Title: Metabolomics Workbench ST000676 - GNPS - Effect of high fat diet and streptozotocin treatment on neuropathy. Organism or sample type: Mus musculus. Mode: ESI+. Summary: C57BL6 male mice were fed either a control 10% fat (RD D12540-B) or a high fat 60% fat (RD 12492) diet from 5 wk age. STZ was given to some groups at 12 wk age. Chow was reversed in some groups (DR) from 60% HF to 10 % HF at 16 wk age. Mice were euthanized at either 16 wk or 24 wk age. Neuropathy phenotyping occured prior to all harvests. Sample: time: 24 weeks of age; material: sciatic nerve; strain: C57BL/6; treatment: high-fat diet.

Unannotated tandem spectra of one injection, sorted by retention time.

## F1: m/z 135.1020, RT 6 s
135.0994 100
73.0650 93
89.0591 37
117.0894 11
98.9740 5

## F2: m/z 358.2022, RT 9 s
341.0931 100
256.9640 47
358.1992 22
317.2177 4
313.1450 4
297.9868 4
98.9749 3
229.0399 3
317.0089 3
228.0956 3
214.9534 3
152.0614 3
341.2299 3
165.0716 2
88.1097 2
215.0201 2

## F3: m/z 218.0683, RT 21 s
98.9742 100
158.0092 30
201.1078 27
183.0975 27
139.9994 26
201.0481 25
158.9926 16
159.0300 13
200.0563 10
127.0132 7
200.0166 6
137.0931 6
129.0528 6
165.0911 5
85.0269 5
54.9886 4
183.1341 4
159.0790 3
147.0719 3
111.0441 3
95.0839 3
155.1028 3

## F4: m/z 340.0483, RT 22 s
179.0392 100
177.0431 42
181.0354 36
287.0464 34
88.0620 18
196.0659 17
71.0384 17
90.0610 17
234.0349 13
285.0452 11
73.0368 9
232.0393 9
176.0410 9
288.0026 9
112.8953 9
322.2435 7
286.7721 6
194.0687 6
280.0926 6
141.0693 5
105.0865 5
340.0525 4

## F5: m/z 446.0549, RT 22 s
429.2761 100
429.2569 52
301.8744 47
133.0832 43
340.0451 29
429.1417 28
147.0991 26
112.8945 25
303.8671 22
89.0551 19
103.0754 19
185.9594 19
428.1833 16
260.7659 16
114.8931 16
179.0361 16
179.0468 12
132.0737 11
191.1277 11
318.7150 10
286.7739 10
392.6641 10

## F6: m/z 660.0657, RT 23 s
292.8748 100
332.8966 88
234.9168 82
294.8729 81
308.8504 69
316.9174 67
464.7881 65
136.9411 63
112.8955 63
562.7738 61
299.9137 60
660.0600 50
561.9005 48
381.9067 48
114.8925 43
201.9327 42
562.7499 38
463.9125 37
311.8535 35
284.8069 34
310.8493 34
236.9117 33

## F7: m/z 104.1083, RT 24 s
104.1058 100
60.0823 67
58.0668 48
59.0744 5

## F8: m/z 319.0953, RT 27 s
319.0979 100
138.9384 83
136.9398 64
220.9422 46
236.9154 27
218.9432 25
234.9172 14
220.9025 11
274.9097 8
122.9240 7
94.9295 4

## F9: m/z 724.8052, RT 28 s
626.8294 100
528.8475 71
332.8950 64
724.8046 55
234.9173 52
430.8745 20
425.1366 12
136.9400 9
664.9467 9
176.8752 8
664.9828 7
664.8056 7
620.9874 7
427.1365 6
529.1393 6
401.0295 5
665.0292 5
665.1093 5
341.0109 5
529.0906 4
626.7336 4
346.9386 4

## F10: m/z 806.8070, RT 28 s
610.8522 100
512.8796 73
332.8927 66
414.9041 45
234.9179 38
316.9171 36
708.8275 21
708.7795 20
430.8623 16
176.8777 14
580.6489 14
626.8207 13
746.9736 13
528.8467 13
618.9690 12
136.9378 12
648.9776 11
776.7643 10
430.8870 10
528.8721 10
703.0040 10
626.8745 9

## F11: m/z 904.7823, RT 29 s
844.9348 100
605.5464 89
708.8165 72
332.8928 67
844.7632 65
904.7797 57
512.8842 53
806.4844 53
844.8001 49
708.7244 45
610.8638 42
844.8671 42
800.9709 41
874.8030 40
844.9643 36
678.9929 35
845.0231 34
844.6337 34
234.9232 33
610.8316 32
844.7381 32
800.7229 29

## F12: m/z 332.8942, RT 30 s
136.9392 100
234.9170 86
332.8942 39

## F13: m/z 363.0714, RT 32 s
136.9391 100
303.0523 25
363.0724 21

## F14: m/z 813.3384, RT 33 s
427.1364 100
426.1394 54
425.1381 37
453.1690 13

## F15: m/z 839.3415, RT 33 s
453.1679 100
425.1369 42
839.3437 13

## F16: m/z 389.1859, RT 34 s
389.1870 100
105.0686 30
106.0717 21
121.0624 8
107.0754 6
122.0687 4
372.3256 2
103.0562 2
372.3037 2
371.1615 2
195.1167 2
147.0640 2
112.8965 2
264.0946 2
255.1348 2
160.9017 1
312.1611 1
282.1117 1
130.0614 1
129.0589 1
128.0412 1
371.1996 1

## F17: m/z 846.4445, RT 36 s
415.2110 100
432.2378 59
846.4446 23
119.0846 14
281.1378 13
135.0794 5
397.2011 4
295.1176 4
413.8929 2

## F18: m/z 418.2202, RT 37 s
418.2204 100
119.0840 38
120.0883 37
121.0913 10
401.2078 5
135.0796 4
383.2291 3
136.0821 3
400.2096 2
383.2720 2
122.0956 1
137.0832 1
383.1919 1
281.1419 1
283.1422 1
377.1133 1
309.2162 1
134.0671 1
129.0524 1
107.0855 1

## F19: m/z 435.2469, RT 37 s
418.2221 100
435.2478 25
120.0882 25
119.0842 24
135.0789 9
136.0825 9
121.0907 7
229.0024 7
283.1445 5
284.1457 4
417.2202 4
137.0859 4
183.0403 3
165.0313 3
282.1401 2

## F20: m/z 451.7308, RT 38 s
435.1818 100
435.1587 77
354.0659 56
229.0056 50
417.1769 45
165.0226 9

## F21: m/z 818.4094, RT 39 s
415.2128 100
432.2401 62
818.4153 39
387.1846 24
404.2085 15
119.0849 9
281.1401 6
633.5866 4

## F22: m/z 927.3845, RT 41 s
513.1794 100
927.3828 74
867.3660 21
453.1644 18
513.1216 10
455.1665 4
454.1703 3
512.1286 2
437.1920 2

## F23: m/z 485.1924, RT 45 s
71.0607 100
425.1512 6
453.1693 6
283.1734 5
468.3546 4
284.1741 4

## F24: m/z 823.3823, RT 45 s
437.1940 100
823.3812 58
409.1727 13
453.1701 3
455.1688 3

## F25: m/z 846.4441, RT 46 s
415.2114 100
432.2379 35
846.4442 16
119.0848 10
281.1379 9
135.0794 3
397.2004 2
295.1176 2

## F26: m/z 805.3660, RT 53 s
437.1940 100
805.3743 49
391.1790 15
421.2138 3

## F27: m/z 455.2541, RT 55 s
455.2520 100
59.0625 48

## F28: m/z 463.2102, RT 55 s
463.2130 100
59.0622 16
381.1113 12
422.1764 8
365.1426 6
418.2132 4
119.0873 4
417.2113 3
380.9470 3
446.2152 3
446.2603 3
136.0881 2
418.2320 2
301.1334 2
342.0180 2
403.2216 1
223.0621 1
298.9376 1
120.0845 1
403.2004 1
341.0052 1
121.0949 1

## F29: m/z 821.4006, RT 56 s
437.1945 100
407.1835 74
821.3916 51
453.1673 19
479.2479 5
423.1588 5
479.2286 2
435.1652 2

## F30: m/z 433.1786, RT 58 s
416.2159 100
119.0846 35
120.0878 17
282.1418 13
135.0794 13
281.1377 8
136.0822 7
433.1781 7
133.0634 6
415.2131 5
134.0666 4
107.0849 2
398.2036 2

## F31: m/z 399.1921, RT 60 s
343.1304 100
119.0844 39
317.1108 20
287.0707 18
338.9677 10
235.1475 10
227.0451 10
283.1094 5
299.1659 4
175.0125 4
135.0791 4
339.2265 3
265.1386 3
256.9708 3
83.0505 3
381.3165 3
120.0870 3
133.0648 3
220.1303 2
279.1228 2
382.2925 2
175.0563 2

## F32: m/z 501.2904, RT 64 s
501.2956 100
59.0619 12
415.2122 5
119.0867 5
419.1747 4
419.1942 3
343.2346 3
445.1549 2
360.2633 1
441.1089 1
456.3002 1
297.1332 1
86.0707 1
419.2169 1
337.2041 1
102.1255 1
135.0810 1
499.7006 1
377.1041 1
375.9620 1
133.0635 1
415.2391 1

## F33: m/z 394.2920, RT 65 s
394.2950 100
335.2181 49
377.3133 5
335.1181 4
335.1335 2
85.0281 2
377.2604 2
377.3426 2
359.2135 1

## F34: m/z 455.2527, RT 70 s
455.2523 100
59.0617 37
119.0866 2
397.1924 1
314.2462 1

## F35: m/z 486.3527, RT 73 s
486.3550 100
88.1112 37
441.2215 7
469.2508 5
427.2306 4
399.2587 4
119.0876 3
469.3557 3
469.3719 3
335.1841 2
469.2066 2
235.0966 2
399.2405 1
167.1021 1
329.2265 1
71.0582 1
337.1725 1
299.1671 1

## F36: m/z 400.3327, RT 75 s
400.3297 100
249.1105 22
133.0637 20
233.1143 12
383.1864 8
300.1631 6
383.2753 5
88.1132 5
199.0735 5
271.1558 4
299.1587 4
85.0302 3
187.1096 3
318.1104 2
347.2906 2
341.2524 2
383.3072 2
57.0731 2
200.0712 2
151.0742 2
86.0343 2
340.2981 1

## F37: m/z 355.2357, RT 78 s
355.2383 100
59.0619 66
320.2558 10
243.0772 9
175.0131 5
279.1491 5
149.0317 4
338.1714 3
337.2092 3
337.2740 3
119.0847 3
88.1083 2
149.0166 2
313.1701 2
279.1563 2
234.9017 2
205.0814 2
188.1078 2
187.1064 2
323.2592 2
142.0796 1

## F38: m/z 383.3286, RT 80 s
383.3305 100
301.1405 47
133.0623 13
233.1167 7
365.3282 6
249.1092 6
231.1021 4
157.0992 2
249.1277 2
159.1202 2
247.2426 2
151.0796 1
159.0806 1
130.9360 1
131.0843 1
177.1576 1
323.0044 1
59.0600 1

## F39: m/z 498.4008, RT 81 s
498.3981 100
327.2018 27
481.3692 13
133.0863 5
372.9662 4
496.8360 3
89.0616 3
177.1119 2
221.1339 2
239.1465 1
283.1760 1
481.1995 1
344.9395 1
243.2332 1
287.2507 1
199.2108 1
463.3838 1

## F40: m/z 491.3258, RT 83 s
491.3234 100
431.1757 89
375.1132 31
223.0503 13
335.1772 11
184.0748 10
319.0468 8
271.2028 5
166.0639 4
59.0611 4
297.1210 4
205.0467 3
279.1183 3
271.2157 3
197.1386 2
104.1059 2
431.2152 2

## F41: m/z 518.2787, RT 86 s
459.2463 100
88.1117 56
146.9819 26
415.2037 21
313.2798 17
313.2650 12
119.0837 6
427.2213 5
86.0974 5
103.0787 4
159.0655 4
290.1505 4
281.1292 4
459.2973 4
417.2021 4
184.0772 3

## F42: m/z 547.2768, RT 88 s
547.2767 100
530.3759 53
184.0718 11
404.2369 7
59.0622 7
119.0854 6
292.2340 6
403.2309 5
383.1422 5
248.2097 4
133.0834 4
529.3558 3
165.0893 3
291.2350 3
185.0736 3
177.1095 2
335.2511 2
89.0610 2
247.2023 2
529.3959 2
336.2675 2
425.1541 2

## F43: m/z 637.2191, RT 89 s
637.2217 100
517.3550 17
59.0621 9
577.3808 5
349.1652 2
266.9819 1
593.3828 1
359.1766 1
577.3410 1
577.0048 1
525.1819 1
301.1379 1
403.1861 1
359.1585 1
619.4295 1
595.3596 1
577.2879 1
305.1223 1
535.3760 1
516.7498 1
285.1646 1
437.1869 1

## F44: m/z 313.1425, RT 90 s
149.0230 100
313.1409 73
91.0546 67
205.0816 31
239.0681 8
295.2625 6
121.0284 5
295.2196 5
212.0788 5
271.1628 4
121.1034 3
65.0413 3
137.0925 3
296.1678 3
253.1414 3
59.0630 3
95.0864 3
212.1282 3
211.1303 3
296.1982 2
257.1503 2
253.1935 2

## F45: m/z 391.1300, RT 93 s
149.0218 100
391.1294 45
167.0323 15
279.1626 12
261.1483 4
71.0871 4
113.1335 4
57.0728 4

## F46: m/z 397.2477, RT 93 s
397.2472 100
59.0620 50
133.0636 24
263.1290 15
304.6996 8
135.0832 8
119.0827 8
388.7783 7
296.1806 6
207.1064 5
379.3308 4
119.0276 4
380.2927 4
334.3163 4
89.0607 3
271.1781 3
247.1319 3
379.2948 3
121.0647 3
295.1790 2
159.0843 2
271.1437 2

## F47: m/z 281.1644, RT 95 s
151.0274 100
150.0248 84
149.0220 51
281.1613 29
207.0911 19
206.0852 6
205.0849 6
121.0275 3
123.0329 3
122.0298 3

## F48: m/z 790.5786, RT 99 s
790.5862 100
605.5502 14
591.3516 11
133.0851 2
177.1111 1
773.5613 1
547.3281 1
788.0851 1
89.0596 1
221.1395 1
353.2159 1

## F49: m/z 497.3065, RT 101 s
184.0725 100
479.3320 57
185.0754 31
104.1070 22
314.2762 7
105.1101 6
124.9987 5
495.7614 5
86.0963 4
420.2582 3
258.1092 2
313.2723 2
478.3282 2

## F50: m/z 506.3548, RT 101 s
506.3591 100
445.2088 13
461.1866 8
365.2708 5
104.1069 4
446.1886 4
184.0712 3
167.9792 2
433.1517 2
446.2144 1
390.1400 1
489.2324 1
489.1801 1
504.7317 1
471.2957 1
488.3127 1
364.2780 1
377.0851 1
488.3439 1
333.0569 1
405.1127 1
463.2154 1

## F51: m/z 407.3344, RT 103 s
407.3305 100
239.1508 67
133.0856 18
89.0615 8
301.1342 8
129.1016 8
389.3564 7
347.1856 7
389.3256 6
390.3118 6
305.1784 5
129.0568 5
177.1085 5
301.1482 4
362.3088 4
325.1678 4
282.0414 4
390.3550 4
389.2961 4
365.1703 4
354.2941 4
59.0700 4

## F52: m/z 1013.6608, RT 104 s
1013.6506 100
518.3206 11
459.2459 2
534.2923 2

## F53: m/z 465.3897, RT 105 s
235.1472 100
59.0632 86
331.1412 70
315.1520 54
301.1381 52
405.2071 42
220.1227 40
237.1571 40
235.1636 32
197.0748 29
179.0551 24
352.2059 19
343.1843 19
281.1058 17
209.0744 14
186.9903 14
119.0817 14
291.2922 13
209.0641 13
447.2879 11
165.0518 10
299.1188 9

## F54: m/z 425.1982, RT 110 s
239.1481 100
408.3408 100
240.1508 68
425.1974 54
133.0847 26
89.0595 17
407.3386 11
134.0904 9
177.1097 6
178.1101 6
90.0635 4
195.1222 4
196.1280 2

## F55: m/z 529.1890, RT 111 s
529.1867 100
473.1252 73
470.2982 8
488.2193 4
488.1963 4
59.0608 3
104.1125 2
527.5399 2
487.1947 2

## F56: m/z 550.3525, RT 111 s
550.3447 100
184.0719 50
533.2935 11
59.0621 9
435.1630 5
533.2749 4
119.0856 4
491.2357 3
228.9992 3
237.1629 2
183.0381 2
272.2553 1
436.1810 1
309.1362 1
492.2423 1

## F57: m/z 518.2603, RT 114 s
518.2582 100
459.2474 75
457.2025 71
475.2216 20
104.1090 8
192.9599 4
313.2706 4
381.3140 4
119.0845 3
146.9854 3
500.2886 2
319.1805 2
501.3183 2

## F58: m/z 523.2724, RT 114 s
184.0725 100
505.3456 62
523.2665 29
185.0756 27
104.1066 21
59.0618 9
521.6977 6
105.1102 5
340.2957 5
124.9985 4
446.2728 4
504.3406 3

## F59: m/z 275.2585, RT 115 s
275.2547 100
107.0748 73
88.1139 54
256.9663 52
154.9734 45
219.1621 43
219.1767 21
163.1037 18
256.9549 17
113.9477 15
128.9512 8
114.9435 8

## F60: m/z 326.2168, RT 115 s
326.2122 100
285.1713 12
309.2214 6
98.9835 6
309.2356 4
174.9923 4
88.1111 4
117.0882 3
251.0585 3
225.0961 3
309.2714 2
266.1516 2
149.0167 2
309.1659 2
281.1691 1
155.0316 1
151.1166 1
149.0297 1
238.1691 1
207.1000 1
183.0994 1
133.0576 1

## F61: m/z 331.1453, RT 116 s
235.1467 100
220.1231 76
331.1471 20
313.1391 12
314.1438 9
205.1012 7
223.1459 6
91.0559 5
237.1645 4
149.0255 4
208.1216 3
281.1089 3
254.9937 3
206.0857 3
150.0228 3
219.1182 2
98.9852 2

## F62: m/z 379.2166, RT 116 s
319.1930 100
379.2216 11
320.1956 5
100.1105 2

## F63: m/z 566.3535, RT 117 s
566.3540 100
508.3072 26
465.1769 25
367.2835 23
549.2789 13
59.0634 8
525.2310 7
533.2491 6
119.0842 6
102.1273 6
133.0646 5
325.1277 4
521.2250 4
429.1853 4
235.1429 4
472.1792 3
297.1387 3
259.0098 3
297.1245 2
415.2132 2
339.2941 2
331.1361 2
